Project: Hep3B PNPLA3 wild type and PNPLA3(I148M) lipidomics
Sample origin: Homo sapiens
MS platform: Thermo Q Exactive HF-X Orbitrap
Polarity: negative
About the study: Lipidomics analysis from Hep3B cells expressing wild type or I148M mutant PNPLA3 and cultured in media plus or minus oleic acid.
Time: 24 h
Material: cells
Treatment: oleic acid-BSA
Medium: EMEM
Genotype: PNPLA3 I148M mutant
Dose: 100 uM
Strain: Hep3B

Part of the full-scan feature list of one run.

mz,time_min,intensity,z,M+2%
233.9302,6.50,9.5e4,-,-
210.8836,6.50,8.2e4,-,-
212.8815,6.50,5.9e4,-,-
214.4006,6.50,5.5e4,-,-
285.9085,6.50,3.5e4,-,-
760.5855,6.61,5.0e4,-,-
492.3459,6.75,3.2e5,1,-
494.3623,6.78,4.6e4,-,-
582.4137,6.92,4.3e4,1,-
839.4866,6.99,6.7e4,1,-
300.9752,7.05,4.7e4,-,-
1043.0502,7.07,3.9e4,-,-
232.9862,7.08,1.7e5,-,-
901.5448,7.08,6.6e4,1,-
773.6414,7.08,5.7e4,-,-
207.0882,7.08,5.0e4,-,-
716.6163,7.08,4.0e4,-,-
1045.0652,7.08,3.9e4,-,-
811.5816,7.10,1.9e5,1,-
839.6187,7.10,1.8e5,1,77
582.8803,7.10,6.4e4,-,-
738.5829,7.10,5.3e4,-,-
304.9138,7.10,4.7e4,-,-
250.9644,7.10,4.2e4,-,-
815.4866,7.10,3.6e4,-,-
735.5817,7.11,2.4e5,1,39
368.9613,7.11,9.2e4,-,-
226.9654,7.11,4.0e4,-,-
430.0688,7.11,3.9e4,-,-
857.5722,7.11,3.9e4,-,-
725.6416,7.13,3.2e5,1,13
271.0158,7.13,2.2e5,-,-
309.2797,7.13,1.9e5,1,-
742.6316,7.13,1.7e5,1,17
316.9475,7.13,1.1e5,-,-
378.9183,7.13,1.1e5,-,-
283.2641,7.13,9.0e4,1,-
264.9342,7.13,8.4e4,-,-
452.9225,7.13,8.4e4,-,-
715.6129,7.13,8.3e4,-,-
409.3108,7.13,7.7e4,1,-
743.5947,7.13,7.3e4,1,-
294.9499,7.13,7.0e4,-,-
383.1894,7.13,6.9e4,-,-
214.4035,7.13,5.6e4,-,-
425.1998,7.13,5.1e4,-,-
758.5875,7.13,4.7e4,1,-
481.3319,7.13,4.3e4,-,-
280.9829,7.13,4.2e4,-,-
829.5917,7.13,3.8e4,1,-
576.8632,7.13,3.7e4,-,-
520.9096,7.14,1.2e5,-,-
514.8926,7.14,9.1e4,-,-
446.9053,7.14,8.6e4,-,-
473.2821,7.14,5.7e4,-,-
409.2048,7.14,4.8e4,-,-
362.9414,7.14,4.3e4,-,-
399.1842,7.14,4.1e4,-,-
624.8678,7.14,4.0e4,-,-
440.8884,7.14,3.9e4,-,-
588.8976,7.14,3.8e4,-,-
593.4057,7.27,9.8e4,1,-
661.3932,7.27,3.5e4,1,-
691.5032,7.34,5.8e4,1,-
803.1974,7.41,4.0e4,1,-
841.6281,7.47,7.0e4,1,-
933.4901,7.48,5.9e4,1,-
562.3876,7.57,3.2e5,1,8
650.4402,7.57,9.4e4,1,-
717.5192,7.62,1.7e5,1,12
818.5554,7.66,4.1e4,1,-
791.4872,7.71,2.5e5,1,29
841.5027,7.74,2.3e5,1,-
536.3720,7.74,1.9e5,1,-
867.5183,7.85,1.6e5,1,19
782.5337,8.12,3.6e4,1,-
743.4873,8.14,4.9e4,-,-
705.5191,8.17,1.1e5,1,-
1243.7158,8.20,4.0e4,1,36
829.4870,8.21,5.7e4,1,-
842.5555,8.24,6.6e4,1,-
867.5182,8.28,2.3e5,1,21
843.5181,8.28,1.3e5,1,19
804.5391,8.29,3.7e4,-,-
720.4822,8.29,3.5e4,-,-
868.5705,8.34,4.5e4,-,-
735.5299,8.35,5.0e4,1,-
793.5029,8.37,3.3e5,1,15
690.4505,8.38,9.1e4,1,-
820.5707,8.38,6.8e4,1,21
763.5608,8.41,1.2e5,1,-
1082.6474,8.41,4.1e4,1,-
792.5395,8.41,3.6e4,1,-
1269.7319,8.43,1.3e5,1,28
731.5347,8.43,9.6e4,-,-
780.5184,8.49,4.8e4,1,-
804.5178,8.50,4.1e4,1,-
855.5029,8.52,3.2e5,1,16
769.5047,8.52,1.7e5,1,15
796.5137,8.52,1.4e5,-,-
